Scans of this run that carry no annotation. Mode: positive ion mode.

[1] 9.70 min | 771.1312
117.084 : 24
133.076 : 20
166.081 : 20
201.102 : 19
210.102 : 18
215.126 : 17
221.126 : 28
360.195 : 20
374.205 : 17
390.202 : 16
432.772 : 16
438.248 : 15
440.252 : 17
469.254 : 16
499.295 : 17
505.298 : 27
513.283 : 16
527.290 : 16
535.299 : 16
556.335 : 15
651.377 : 16
678.760 : 15
692.745 : 17
693.096 : 23
713.370 : 29
716.766 : 16
717.125 : 17
726.771 : 26
727.110 : 28
727.441 : 29
727.784 : 16
750.791 : 19
766.799 : 16
771.130 : 999

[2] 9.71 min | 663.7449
115.070 : 8
117.084 : 19
133.078 : 14
319.157 : 12
347.183 : 9
389.231 : 11
403.229 : 8
421.224 : 8
424.261 : 7
447.272 : 16
460.777 : 8
461.268 : 10
491.291 : 10
505.307 : 15
518.812 : 10
537.299 : 9
548.320 : 8
549.333 : 9
563.350 : 14
565.347 : 10
595.337 : 8
609.359 : 8
663.745 : 999

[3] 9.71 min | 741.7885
133.080 : 10
157.113 : 9
363.176 : 8
381.216 : 13
389.219 : 11
403.228 : 9
421.222 : 9
425.235 : 12
432.245 : 12
446.260 : 12
447.250 : 9
449.247 : 9
453.775 : 8
454.260 : 10
461.262 : 14
463.256 : 9
479.266 : 8
483.277 : 11
507.297 : 10
526.301 : 9
541.820 : 8
585.341 : 9
637.382 : 12
692.752 : 11
693.089 : 14
693.429 : 35
695.421 : 12
711.413 : 8
725.429 : 11
739.095 : 9
739.442 : 12
739.761 : 9
741.789 : 999

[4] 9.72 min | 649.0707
117.086 : 22
175.123 : 22
289.149 : 13
313.182 : 17
331.191 : 17
347.187 : 17
375.217 : 17
377.200 : 19
389.226 : 14
419.238 : 17
433.256 : 16
438.265 : 15
439.258 : 16
446.266 : 18
453.269 : 23
468.277 : 16
477.273 : 17
482.791 : 14
493.274 : 15
503.300 : 14
505.309 : 15
507.286 : 15
563.347 : 15
593.355 : 14
621.385 : 14
623.372 : 17
632.128 : 14
637.389 : 15
649.070 : 999

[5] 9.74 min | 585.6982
99.074 : 14
117.086 : 15
187.081 : 22
342.198 : 20
375.221 : 28
380.221 : 15
389.229 : 31
390.233 : 20
409.240 : 25
433.258 : 26
438.261 : 15
447.268 : 52
448.291 : 25
489.796 : 18
505.307 : 25
518.309 : 19
519.325 : 16
545.332 : 17
549.327 : 15
550.329 : 17
563.348 : 20
564.341 : 25
583.849 : 18
584.099 : 20
585.698 : 999

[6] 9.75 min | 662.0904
115.069 : 289
117.085 : 420
151.077 : 300
177.106 : 304
313.183 : 388
331.191 : 389
351.205 : 282
380.225 : 443
389.233 : 681
403.226 : 488
409.247 : 365
432.247 : 309
433.250 : 297
435.231 : 304
438.265 : 333
447.270 : 656
461.266 : 455
461.764 : 361
490.284 : 358
505.306 : 686
519.308 : 473
563.349 : 688
564.348 : 293
609.347 : 444
621.383 : 393
622.389 : 271
658.396 : 304
658.733 : 999
659.069 : 600
659.398 : 367

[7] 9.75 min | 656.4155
117.086 : 428
133.079 : 571
151.076 : 319
175.125 : 548
197.103 : 481
255.144 : 321
313.182 : 873
319.155 : 425
331.194 : 339
333.169 : 364
345.189 : 479
374.206 : 588
377.195 : 378
380.220 : 365
389.229 : 969
403.227 : 521
409.244 : 360
432.247 : 382
447.270 : 999
461.269 : 660
467.284 : 403
468.279 : 378
490.288 : 557
490.788 : 407
491.289 : 410
505.309 : 788
519.304 : 595
519.807 : 339
548.328 : 376
549.340 : 314
607.372 : 342
634.055 : 557
634.393 : 392
653.642 : 362
653.731 : 343
653.881 : 440

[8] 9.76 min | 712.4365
117.084 : 11
347.184 : 10
349.165 : 16
389.228 : 12
391.203 : 13
395.224 : 19
403.232 : 10
405.231 : 13
410.232 : 12
417.239 : 10
431.245 : 13
432.242 : 11
439.252 : 17
446.261 : 14
461.258 : 13
463.262 : 12
475.282 : 12
490.789 : 11
493.275 : 11
504.292 : 12
519.301 : 11
535.314 : 12
548.319 : 11
663.403 : 21
663.738 : 23
664.077 : 33
667.392 : 11
681.404 : 12
692.760 : 13
709.430 : 24
709.747 : 14
710.081 : 10
712.436 : 999

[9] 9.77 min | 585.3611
157.094 : 22
157.111 : 16
299.172 : 22
322.185 : 17
331.192 : 23
335.690 : 15
371.225 : 17
372.224 : 14
373.218 : 14
375.217 : 34
389.227 : 37
433.251 : 15
447.264 : 30
467.787 : 17
505.302 : 39
549.332 : 24
585.361 : 999

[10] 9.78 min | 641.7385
115.068 : 523
117.084 : 760
133.080 : 351
177.100 : 519
233.160 : 466
275.133 : 329
313.180 : 449
333.173 : 369
351.209 : 466
352.192 : 385
380.225 : 482
380.725 : 399
381.214 : 574
381.716 : 471
387.211 : 371
389.228 : 830
391.208 : 566
409.246 : 589
410.236 : 656
438.257 : 385
438.766 : 406
439.254 : 727
439.756 : 589
445.251 : 356
447.266 : 999
449.246 : 410
468.275 : 867
468.770 : 439
489.287 : 358
496.293 : 329
503.291 : 329
505.307 : 506
555.827 : 445
563.347 : 329
613.376 : 368
619.382 : 351

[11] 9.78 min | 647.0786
117.085 : 649
157.114 : 392
175.125 : 378
233.160 : 467
331.189 : 375
381.212 : 424
389.228 : 999
391.215 : 428
405.221 : 499
410.239 : 550
417.240 : 412
438.259 : 456
438.762 : 359
439.252 : 539
447.267 : 861
449.245 : 589
467.778 : 499
468.270 : 515
497.290 : 387
505.307 : 948
507.285 : 608
526.308 : 387
563.345 : 697
565.323 : 437
619.369 : 375
621.382 : 610
643.387 : 370
643.722 : 697
644.057 : 877
644.387 : 670
644.724 : 391

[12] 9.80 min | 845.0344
117.084 : 9
175.123 : 8
186.112 : 14
215.133 : 8
233.160 : 10
235.145 : 8
273.160 : 6
313.184 : 7
331.192 : 7
389.227 : 13
447.266 : 16
505.304 : 10
561.334 : 6
563.348 : 12
621.385 : 17
622.388 : 7
679.423 : 14
737.465 : 12
738.462 : 8
790.137 : 26
790.474 : 37
790.806 : 27
791.144 : 18
795.494 : 9
820.157 : 11
841.545 : 7
841.864 : 10
842.211 : 8
842.522 : 8
843.526 : 41
845.034 : 999

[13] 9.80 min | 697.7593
117.083 : 19
133.078 : 18
186.112 : 14
249.152 : 11
361.202 : 19
417.240 : 16
419.236 : 10
432.248 : 11
439.255 : 17
439.756 : 12
446.260 : 12
453.270 : 11
463.260 : 11
468.274 : 11
511.307 : 13
525.277 : 10
535.310 : 15
579.343 : 11
595.338 : 11
637.375 : 16
649.066 : 22
649.392 : 18
649.729 : 14
679.404 : 17
695.063 : 11
695.094 : 11
695.411 : 16
697.759 : 999

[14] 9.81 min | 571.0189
108.080 : 20
184.880 : 18
213.105 : 16
215.131 : 21
233.158 : 15
313.179 : 24
331.187 : 46
379.212 : 16
388.225 : 18
389.225 : 42
409.244 : 17
429.253 : 19
438.764 : 17
447.263 : 28
491.312 : 19
496.295 : 18
505.303 : 34
563.342 : 26
564.349 : 15
571.017 : 999

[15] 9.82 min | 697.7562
87.040 : 12
117.084 : 17
133.079 : 11
175.121 : 13
177.101 : 11
197.105 : 9
233.159 : 8
333.168 : 9
347.182 : 8
359.199 : 10
388.218 : 11
389.221 : 17
405.222 : 11
409.239 : 10
410.229 : 9
419.234 : 15
438.259 : 9
439.243 : 13
461.262 : 10
463.258 : 11
504.293 : 8
533.320 : 9
581.310 : 10
593.352 : 8
649.063 : 10
649.389 : 12
679.409 : 9
695.063 : 12
695.411 : 13
697.756 : 999

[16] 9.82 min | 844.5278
115.071 : 8
117.083 : 15
157.095 : 9
175.122 : 16
186.112 : 8
206.126 : 6
244.152 : 6
313.180 : 7
332.190 : 5
389.227 : 13
447.264 : 24
448.272 : 9
505.303 : 21
506.307 : 6
563.340 : 29
564.347 : 12
621.379 : 22
677.399 : 6
679.417 : 17
712.438 : 6
737.459 : 13
738.466 : 5
790.140 : 21
790.476 : 31
790.811 : 39
791.141 : 17
795.500 : 12
796.497 : 6
820.156 : 7
841.506 : 7
841.857 : 7
842.198 : 17
842.537 : 5
844.528 : 999

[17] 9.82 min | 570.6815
175.121 : 14
184.878 : 16
233.158 : 16
313.178 : 16
327.207 : 12
351.702 : 11
371.214 : 11
389.226 : 40
390.227 : 16
409.235 : 16
410.300 : 10
437.249 : 11
438.267 : 19
445.254 : 10
447.266 : 41
449.270 : 10
459.284 : 13
467.274 : 15
487.294 : 12
505.301 : 35
561.324 : 11
563.340 : 36
570.682 : 999

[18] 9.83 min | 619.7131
115.067 : 12
117.082 : 30
255.139 : 14
313.180 : 15
371.215 : 13
389.222 : 24
395.227 : 22
409.240 : 14
429.250 : 18
433.253 : 12
447.266 : 30
453.265 : 18
467.279 : 20
475.953 : 14
477.270 : 12
477.956 : 14
505.302 : 15
511.303 : 15
535.315 : 20
539.975 : 23
557.980 : 13
563.341 : 19
593.352 : 15
619.711 : 999

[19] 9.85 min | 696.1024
117.083 : 349
157.112 : 427
175.123 : 460
255.137 : 340
375.215 : 377
389.225 : 697
396.215 : 521
409.241 : 459
425.231 : 402
433.250 : 451
445.246 : 358
447.268 : 604
505.307 : 445
512.290 : 516
512.792 : 369
549.325 : 392
621.379 : 579
649.062 : 375
665.409 : 378
679.415 : 401
692.409 : 999
692.746 : 354
693.083 : 709
693.419 : 546
693.734 : 354

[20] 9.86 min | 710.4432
117.084 : 277
133.076 : 172
166.079 : 145
175.121 : 191
186.111 : 217
313.178 : 234
349.159 : 220
360.190 : 145
389.223 : 308
447.263 : 290
505.295 : 337
505.782 : 159
534.303 : 139
563.340 : 368
592.337 : 167
621.377 : 161
622.380 : 181
639.345 : 221
668.394 : 145
679.416 : 146
697.394 : 161
706.750 : 248
707.088 : 999
707.420 : 842
707.755 : 618
708.091 : 289
710.437 : 184

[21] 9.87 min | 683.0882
89.056 : 9
117.085 : 17
133.079 : 11
157.112 : 9
175.123 : 9
177.104 : 8
233.163 : 8
319.155 : 8
335.186 : 9
352.195 : 11
373.216 : 8
374.204 : 8
375.215 : 12
389.229 : 14
395.225 : 9
405.223 : 8
409.242 : 13
419.234 : 10
424.244 : 9
432.247 : 9
433.252 : 10
435.235 : 8
447.270 : 12
461.776 : 8
504.306 : 8
505.306 : 16
519.299 : 8
545.336 : 12
563.342 : 8
577.339 : 8
634.389 : 11
679.427 : 11
681.412 : 8
683.088 : 999

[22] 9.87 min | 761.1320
89.059 : 13
99.076 : 11
103.072 : 12
133.077 : 13
177.102 : 18
319.157 : 16
361.201 : 13
374.205 : 15
388.217 : 13
395.731 : 11
403.216 : 11
405.218 : 12
411.218 : 11
432.248 : 13
439.249 : 22
440.241 : 11
461.266 : 11
490.778 : 15
504.303 : 14
565.323 : 13
639.346 : 11
640.366 : 11
651.389 : 16
679.414 : 12
697.411 : 16
712.100 : 21
712.433 : 26
712.764 : 38
713.433 : 11
741.437 : 13
741.778 : 14
757.984 : 13
761.133 : 999

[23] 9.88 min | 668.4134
87.042 : 13
99.075 : 13
117.085 : 24
133.080 : 16
175.123 : 38
233.163 : 30
303.161 : 15
313.178 : 16
331.195 : 15
381.216 : 13
389.230 : 24
419.238 : 16
424.250 : 13
446.259 : 12
447.270 : 21
489.301 : 18
504.298 : 18
511.809 : 13
535.312 : 20
569.343 : 14
579.334 : 13
607.364 : 12
619.385 : 15
619.713 : 16
620.384 : 12
621.385 : 16
649.064 : 13
665.401 : 13
665.721 : 17
666.062 : 16
666.479 : 14
668.413 : 999

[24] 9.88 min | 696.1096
115.070 : 365
117.084 : 509
173.087 : 395
175.123 : 377
363.178 : 327
377.195 : 335
389.227 : 322
396.217 : 321
409.242 : 348
425.236 : 367
432.248 : 321
438.262 : 407
447.266 : 985
454.259 : 392
454.760 : 440
483.275 : 373
505.306 : 814
563.350 : 324
570.335 : 462
595.333 : 408
621.381 : 367
622.385 : 304
653.373 : 337
654.381 : 310
679.426 : 472
692.415 : 805
692.749 : 937
693.085 : 999
693.418 : 374

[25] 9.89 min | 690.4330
117.085 : 503
133.079 : 458
175.123 : 463
186.113 : 358
305.141 : 385
309.160 : 359
338.180 : 360
351.204 : 625
363.181 : 498
367.199 : 505
380.222 : 415
389.228 : 632
396.217 : 504
396.723 : 367
409.242 : 371
421.216 : 643
425.238 : 607
429.260 : 301
438.262 : 360
447.267 : 561
454.259 : 693
454.759 : 333
483.274 : 649
483.773 : 335
505.308 : 392
506.310 : 299
512.297 : 386
563.344 : 328
570.333 : 306
621.383 : 386
653.370 : 373
668.078 : 999
668.411 : 740
668.745 : 440
669.078 : 344
687.747 : 292

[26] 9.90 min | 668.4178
108.079 : 10
117.085 : 20
175.126 : 12
233.159 : 10
331.195 : 13
347.190 : 9
381.222 : 9
389.230 : 17
391.211 : 9
417.249 : 9
419.241 : 10
424.247 : 9
431.252 : 8
433.258 : 11
447.271 : 15
453.269 : 11
468.282 : 13
477.277 : 9
491.297 : 12
505.313 : 8
511.305 : 11
551.318 : 9
563.352 : 10
619.720 : 9
621.385 : 11
665.410 : 8
668.418 : 999

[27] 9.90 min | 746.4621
157.114 : 16
305.141 : 14
319.156 : 15
338.182 : 12
345.192 : 13
361.201 : 11
403.225 : 17
417.245 : 24
417.743 : 12
419.239 : 11
432.247 : 19
454.762 : 11
468.280 : 15
482.286 : 13
491.288 : 12
507.296 : 14
521.301 : 12
541.313 : 11
593.358 : 12
638.392 : 12
681.410 : 12
697.427 : 28
697.763 : 29
698.096 : 22
698.442 : 21
698.767 : 15
709.441 : 13
715.421 : 12
742.783 : 19
744.101 : 12
744.431 : 17
746.463 : 999

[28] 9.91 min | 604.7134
87.041 : 13
115.073 : 15
117.084 : 14
197.108 : 17
315.178 : 13
331.190 : 14
344.699 : 15
373.220 : 15
380.230 : 15
389.232 : 31
409.246 : 18
433.255 : 35
438.268 : 22
438.765 : 14
447.274 : 30
489.292 : 21
491.296 : 16
505.313 : 24
549.335 : 17
563.351 : 31
604.713 : 999

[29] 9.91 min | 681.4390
117.087 : 520
175.123 : 426
177.103 : 388
186.112 : 422
197.104 : 362
319.155 : 430
371.223 : 376
374.208 : 432
377.195 : 363
380.223 : 401
389.232 : 668
403.228 : 355
409.249 : 469
432.249 : 498
433.253 : 426
435.237 : 359
438.264 : 508
447.270 : 999
461.269 : 543
490.284 : 501
493.278 : 376
505.310 : 762
548.326 : 456
551.312 : 355
563.351 : 491
621.391 : 711
667.397 : 487
677.748 : 853
678.077 : 784
678.415 : 786
679.428 : 856

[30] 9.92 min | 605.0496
99.079 : 12
108.081 : 12
117.085 : 17
299.171 : 13
313.183 : 14
314.184 : 11
329.173 : 12
351.211 : 11
375.219 : 23
380.227 : 10
389.236 : 19
402.238 : 14
409.248 : 14
433.257 : 25
447.273 : 35
448.276 : 11
460.279 : 12
491.300 : 13
503.292 : 11
505.315 : 36
545.354 : 14
563.351 : 14
564.365 : 11
603.381 : 15
605.049 : 999

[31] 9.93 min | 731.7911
108.080 : 20
117.086 : 14
133.079 : 10
157.115 : 13
175.127 : 11
177.105 : 12
359.719 : 10
374.209 : 11
381.214 : 11
391.210 : 14
403.233 : 16
417.247 : 13
435.237 : 16
439.256 : 14
446.273 : 12
447.269 : 10
461.274 : 13
475.281 : 13
497.293 : 12
623.366 : 13
667.390 : 10
668.082 : 18
668.414 : 12
681.414 : 12
682.761 : 23
683.093 : 44
683.432 : 31
683.756 : 22
712.114 : 13
712.436 : 13
728.777 : 10
731.791 : 999

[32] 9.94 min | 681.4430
99.075 : 203
117.087 : 389
133.083 : 320
175.124 : 281
273.174 : 203
331.194 : 274
377.195 : 215
389.235 : 393
403.229 : 319
409.248 : 242
432.254 : 329
432.753 : 253
435.235 : 325
447.273 : 703
461.270 : 324
490.286 : 309
505.309 : 468
519.310 : 209
609.355 : 270
621.389 : 500
677.414 : 259
677.750 : 702
678.087 : 856
678.418 : 999
678.754 : 329
679.080 : 240
679.431 : 452

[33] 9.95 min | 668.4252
117.087 : 8
175.127 : 8
313.188 : 8
333.172 : 14
351.210 : 10
371.224 : 11
380.233 : 11
381.220 : 7
389.236 : 13
409.250 : 9
410.242 : 11
438.269 : 9
439.259 : 12
447.278 : 16
449.255 : 13
467.286 : 6
468.780 : 7
497.300 : 9
505.316 : 13
506.319 : 10
507.296 : 6
526.321 : 9
555.341 : 11
563.357 : 14
583.363 : 7
613.381 : 7
621.398 : 10
623.375 : 10
668.425 : 999

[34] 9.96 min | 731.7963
99.078 : 10
115.072 : 12
133.084 : 8
249.159 : 8
363.183 : 9
374.714 : 9
417.249 : 8
419.238 : 10
438.259 : 11
439.251 : 8
446.270 : 9
447.270 : 8
449.258 : 9
453.275 : 13
477.284 : 13
505.311 : 10
526.316 : 8
535.326 : 9
541.832 : 11
593.368 : 8
621.391 : 9
669.441 : 9
677.417 : 9
682.763 : 9
683.099 : 15
683.436 : 13
693.670 : 8
695.418 : 8
723.459 : 11
731.797 : 999

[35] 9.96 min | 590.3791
108.082 : 16
117.086 : 38
137.102 : 13
175.125 : 13
255.147 : 13
331.196 : 17
380.232 : 21
389.237 : 33
433.267 : 14
438.273 : 24
447.280 : 38
448.275 : 18
467.290 : 23
496.304 : 14
503.300 : 15
505.320 : 31
506.319 : 17
563.356 : 32
564.355 : 17
583.370 : 16
590.378 : 999

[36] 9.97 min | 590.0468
115.074 : 10
117.086 : 20
175.130 : 11
186.117 : 12
313.187 : 12
322.196 : 12
331.198 : 16
342.214 : 9
351.210 : 12
371.230 : 9
380.233 : 12
389.238 : 22
390.242 : 14
409.253 : 10
438.264 : 8
438.771 : 10
447.278 : 32
467.293 : 13
487.302 : 11
505.318 : 26
516.336 : 9
525.337 : 9
563.361 : 20
587.612 : 9
590.047 : 999

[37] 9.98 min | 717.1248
117.087 : 13
133.080 : 9
157.119 : 7
175.127 : 11
255.149 : 9
333.178 : 9
366.214 : 8
371.226 : 10
381.224 : 8
395.240 : 10
405.232 : 11
410.244 : 9
417.250 : 11
419.258 : 9
424.256 : 11
432.254 : 7
439.261 : 7
446.270 : 9
497.291 : 8
505.318 : 8
511.332 : 9
540.333 : 8
607.383 : 8
623.389 : 9
637.391 : 8
653.748 : 8
668.418 : 32
668.755 : 18
679.445 : 9
681.417 : 9
695.427 : 11
711.424 : 8
717.125 : 999

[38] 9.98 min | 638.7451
87.041 : 24
108.081 : 16
115.072 : 19
117.086 : 24
233.166 : 22
313.188 : 21
331.197 : 14
347.190 : 17
389.239 : 39
395.237 : 22
424.264 : 13
447.276 : 24
453.278 : 20
463.273 : 13
505.318 : 18
511.310 : 12
540.331 : 13
545.359 : 14
549.349 : 15
563.358 : 18
621.400 : 21
622.395 : 16
635.137 : 13
635.395 : 20
635.903 : 16
636.052 : 13
637.152 : 13
638.743 : 999

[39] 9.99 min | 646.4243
117.089 : 767
133.081 : 453
175.128 : 372
186.118 : 581
233.166 : 336
313.188 : 435
347.193 : 490
351.217 : 341
359.209 : 405
371.235 : 548
380.231 : 749
380.734 : 325
388.230 : 889
389.237 : 972
405.233 : 680
408.248 : 390
409.251 : 497
417.250 : 593
417.752 : 399
429.264 : 417
438.272 : 740
445.260 : 332
446.269 : 999
446.769 : 480
447.278 : 993
453.279 : 561
463.278 : 484
466.285 : 406
467.293 : 346
475.290 : 585
475.793 : 513
496.316 : 450
504.310 : 566
505.316 : 513
521.310 : 444
563.358 : 564

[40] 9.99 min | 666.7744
117.086 : 361
175.126 : 176
333.176 : 200
350.200 : 165
380.231 : 174
381.225 : 203
389.236 : 202
390.240 : 166
391.220 : 199
409.252 : 303
410.247 : 264
438.275 : 168
438.772 : 178
439.259 : 355
447.280 : 278
448.280 : 170
467.296 : 173
468.281 : 232
497.307 : 159
505.316 : 241
507.285 : 160
526.822 : 159
563.352 : 248
565.344 : 198
621.398 : 187
622.396 : 166
623.381 : 179
663.081 : 442
663.417 : 999
663.754 : 568
664.083 : 405

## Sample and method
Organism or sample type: Mus musculus
Acquired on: maXis
Sample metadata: treatment: drinking water only (control); time: day after treatment: d17; material: feces; treatment stage: Post-treatment; method: C18 reverse phase, positive ESI LC-MS/MS
MassIVE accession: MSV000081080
